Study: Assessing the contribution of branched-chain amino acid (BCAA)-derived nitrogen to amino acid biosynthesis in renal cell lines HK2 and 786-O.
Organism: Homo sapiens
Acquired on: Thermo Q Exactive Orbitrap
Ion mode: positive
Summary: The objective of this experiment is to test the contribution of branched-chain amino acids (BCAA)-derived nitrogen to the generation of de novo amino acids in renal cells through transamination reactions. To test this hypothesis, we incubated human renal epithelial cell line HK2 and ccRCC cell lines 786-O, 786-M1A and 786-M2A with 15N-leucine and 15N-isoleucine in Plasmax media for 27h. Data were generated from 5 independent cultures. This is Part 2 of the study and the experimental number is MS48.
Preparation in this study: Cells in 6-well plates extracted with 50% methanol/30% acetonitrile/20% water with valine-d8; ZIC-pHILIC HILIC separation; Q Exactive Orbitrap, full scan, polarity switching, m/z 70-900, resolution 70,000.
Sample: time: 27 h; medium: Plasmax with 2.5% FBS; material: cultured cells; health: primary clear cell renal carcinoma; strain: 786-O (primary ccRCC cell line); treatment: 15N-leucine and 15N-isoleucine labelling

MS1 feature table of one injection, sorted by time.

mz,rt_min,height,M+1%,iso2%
208.169,21.49,1.4e5,-,-
306.245,21.49,8.2e4,-,-
289.272,21.49,8.2e4,-,-
290.185,21.51,3.8e5,22,-
344.314,21.51,2.2e5,-,-
205.085,21.51,1.9e5,-,-
272.257,21.51,1.3e5,-,-
366.296,21.51,1.3e5,-,-
196.169,21.51,1.2e5,-,-
235.180,21.51,1.1e5,-,-
252.158,21.51,9.2e4,-,-
278.210,21.51,9.2e4,-,-
298.273,21.51,9.0e4,-,-
280.262,21.51,8.6e4,-,-
212.080,21.51,8.3e4,-,-
113.059,21.51,8.0e4,-,-
202.179,21.53,3.6e5,-,-
301.140,21.53,1.8e5,-,-
238.179,21.53,1.8e5,-,-
123.964,21.53,8.5e4,-,-
236.163,21.53,8.0e4,-,-
180.101,21.55,1.6e5,-,-
315.252,21.55,1.1e5,-,-
213.184,21.55,9.5e4,-,-
200.200,21.60,2.3e5,-,-
226.904,21.60,8.1e4,-,-
220.169,21.62,9.2e5,14,-
189.997,21.62,1.4e5,-,-
221.153,21.62,1.0e5,-,-
247.179,21.66,1.0e5,-,-
329.024,21.66,8.5e4,-,-
85.051,21.68,1.6e5,-,-
228.231,21.68,1.4e5,-,-
139.122,21.68,8.7e4,-,-
144.987,21.70,1.0e5,-,-
419.314,21.73,1.6e5,-,-
144.977,21.77,9.6e4,-,-
385.316,21.83,9.6e4,-,-
181.169,21.88,1.4e5,-,-
98.984,21.94,9.1e5,-,-
144.987,21.96,9.7e4,-,-
83.060,22.03,9.0e5,-,-
173.092,22.07,1.0e5,-,-
144.988,22.11,8.7e4,-,-
372.231,22.13,3.5e5,30,-
98.984,22.16,9.2e5,-,-
462.359,22.18,8.6e4,-,-
144.976,22.28,9.8e4,-,-
144.976,22.53,1.1e5,-,-
144.977,22.75,1.1e5,-,-
358.215,22.77,1.7e5,35,-
144.987,22.79,9.9e4,-,-
327.026,22.90,7.6e4,-,-
329.278,22.94,8.2e4,-,-
101.071,22.98,7.4e5,-,-
315.299,23.00,1.8e5,-,-
144.987,23.11,1.1e5,-,-
327.027,23.11,8.0e4,-,-
101.071,23.20,8.9e5,-,-
144.975,23.22,8.2e4,-,-
212.104,23.33,8.3e4,-,-
144.976,23.38,9.8e4,-,-
98.984,23.57,7.0e5,-,-
304.299,23.61,9.7e5,25,-
98.984,24.02,6.9e5,-,-
212.084,24.06,9.1e4,-,-
132.076,24.11,1.3e5,-,-
98.984,24.17,6.6e5,-,-
144.976,24.22,8.6e4,-,-
144.988,24.24,1.0e5,-,-
144.988,24.67,8.5e4,-,-
